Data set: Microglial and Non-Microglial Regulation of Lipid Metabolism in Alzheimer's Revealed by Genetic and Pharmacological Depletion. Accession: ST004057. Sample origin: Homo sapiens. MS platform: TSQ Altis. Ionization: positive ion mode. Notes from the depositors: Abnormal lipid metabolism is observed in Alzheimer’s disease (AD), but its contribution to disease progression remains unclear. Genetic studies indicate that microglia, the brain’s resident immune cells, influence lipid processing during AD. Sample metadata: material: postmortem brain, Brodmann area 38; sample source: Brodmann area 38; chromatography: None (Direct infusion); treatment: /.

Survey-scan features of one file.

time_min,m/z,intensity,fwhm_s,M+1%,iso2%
6.49,971.8,4.0e5,22,-,-
6.49,865.0,3.7e5,21,-,-
6.49,918.4,3.2e5,18,-,-
6.49,709.8,2.9e5,6,-,-
6.51,988.2,4.3e5,20,-,-
6.51,627.6,4.3e5,31,-,-
6.51,823.3,4.3e5,5,-,-
6.51,876.9,3.8e5,14,-,-
6.51,937.1,3.5e5,6,-,-
6.51,889.8,3.2e5,23,-,-
6.51,968.9,3.0e5,10,-,-
6.52,862.0,3.9e5,8,-,-
6.52,876.5,3.3e5,6,-,-
6.52,619.3,3.2e5,8,-,-
6.52,860.1,2.8e5,9,-,-
6.53,658.6,4.4e5,6,-,-
6.53,756.1,4.2e5,12,-,-
6.53,911.1,2.6e5,18,-,-
6.55,939.0,3.4e5,10,-,-
6.55,995.0,2.3e5,18,-,-
6.56,966.0,4.0e5,14,-,-
6.56,907.6,3.8e5,22,-,-
6.56,956.5,3.5e5,34,-,-
6.56,983.8,3.3e5,25,-,-
6.56,875.0,3.0e5,19,-,-
6.56,963.4,2.8e5,14,-,-
6.57,806.9,3.8e5,4,-,-
6.57,837.9,3.6e5,25,-,-
6.59,850.3,4.2e5,33,-,-
6.59,883.5,4.2e5,38,-,-
6.59,951.8,3.4e5,16,-,-
6.59,958.5,2.6e5,7,-,-
6.59,882.2,2.1e5,6,-,-
6.60,876.2,4.3e5,17,74,-
6.60,697.0,4.2e5,11,-,-
6.60,726.4,4.1e5,13,-,-
6.60,914.2,3.9e5,6,-,-
6.60,839.5,3.9e5,6,-,-
6.60,869.2,3.2e5,26,-,-
6.60,837.1,2.9e5,9,-,-
6.60,969.7,2.7e5,19,-,-
6.60,905.1,2.5e5,5,-,-
6.61,677.5,4.2e5,21,-,-
6.61,901.7,4.1e5,54,-,-
6.61,899.2,3.8e5,9,-,-
6.61,990.4,3.8e5,18,-,-
6.61,944.4,3.7e5,14,-,-
6.61,910.5,3.5e5,23,-,-
6.61,905.9,3.4e5,14,-,-
6.61,984.6,3.3e5,24,-,-
6.63,665.9,3.8e5,5,-,-
6.63,903.1,3.2e5,5,-,-
6.64,839.0,4.3e5,6,-,-
6.64,868.8,3.9e5,13,-,-
6.64,982.4,2.6e5,8,-,-
6.64,954.9,2.4e5,5,-,-
6.65,849.0,3.7e5,7,-,-
6.67,702.3,4.2e5,7,-,-
6.67,824.8,3.3e5,6,-,-
6.67,876.7,3.2e5,6,-,-
6.67,843.3,3.2e5,8,-,-
6.67,887.4,2.9e5,17,-,-
6.68,887.8,4.4e5,16,-,-
6.68,852.8,3.9e5,18,-,-
6.68,839.4,3.6e5,5,-,-
6.68,989.4,3.5e5,53,-,-
6.68,964.2,3.1e5,15,-,-
6.69,721.9,3.8e5,8,-,-
6.69,985.6,3.4e5,6,-,-
6.69,901.5,3.4e5,9,-,-
6.69,870.1,3.2e5,21,-,-
6.71,622.0,4.1e5,5,-,-
6.71,751.3,4.0e5,14,-,-
6.71,921.3,3.7e5,28,-,-
6.71,982.8,2.8e5,31,-,-
6.72,990.2,3.1e5,10,-,-
6.73,701.9,4.0e5,10,-,-
6.73,845.6,3.7e5,11,-,-
6.73,862.1,3.7e5,10,-,-
6.73,918.9,3.5e5,10,-,-
6.73,866.7,3.3e5,35,-,-
6.73,937.3,3.0e5,13,-,-
6.73,977.3,2.8e5,13,-,-
6.73,961.0,2.7e5,3,-,-
6.73,991.9,2.7e5,7,-,-
6.76,881.7,3.5e5,24,-,-
6.76,998.3,2.8e5,17,-,-
6.77,677.4,4.1e5,6,-,-
6.77,736.9,4.0e5,10,-,-
6.77,839.1,3.2e5,9,-,-
6.79,847.5,3.9e5,17,-,-
6.79,672.6,3.8e5,9,-,-
6.79,923.7,2.9e5,6,-,-
6.80,949.8,3.6e5,15,-,-
6.80,849.9,3.4e5,8,-,-
6.83,859.3,4.0e5,10,-,-
6.84,861.1,4.2e5,36,-,-
6.84,886.7,3.7e5,19,-,-
6.84,987.9,2.7e5,18,-,-
6.84,960.8,2.3e5,6,-,-
6.85,827.2,3.5e5,7,-,-
6.85,898.3,3.5e5,7,-,-
6.85,918.7,3.4e5,9,-,-
6.87,985.7,3.4e5,8,-,-
6.87,854.3,3.4e5,6,-,-
6.88,994.8,2.3e5,3,-,-
6.88,843.2,2.3e5,4,-,-
6.89,751.1,4.3e5,7,-,-
6.89,833.2,3.6e5,3,-,-
6.89,641.7,3.4e5,6,-,-
6.89,937.4,2.8e5,8,-,-
6.91,820.2,4.0e5,8,-,-
6.92,845.3,3.5e5,18,-,-
6.92,994.4,2.9e5,23,-,-
6.92,997.0,2.8e5,10,-,-
6.95,663.0,4.2e5,21,-,-
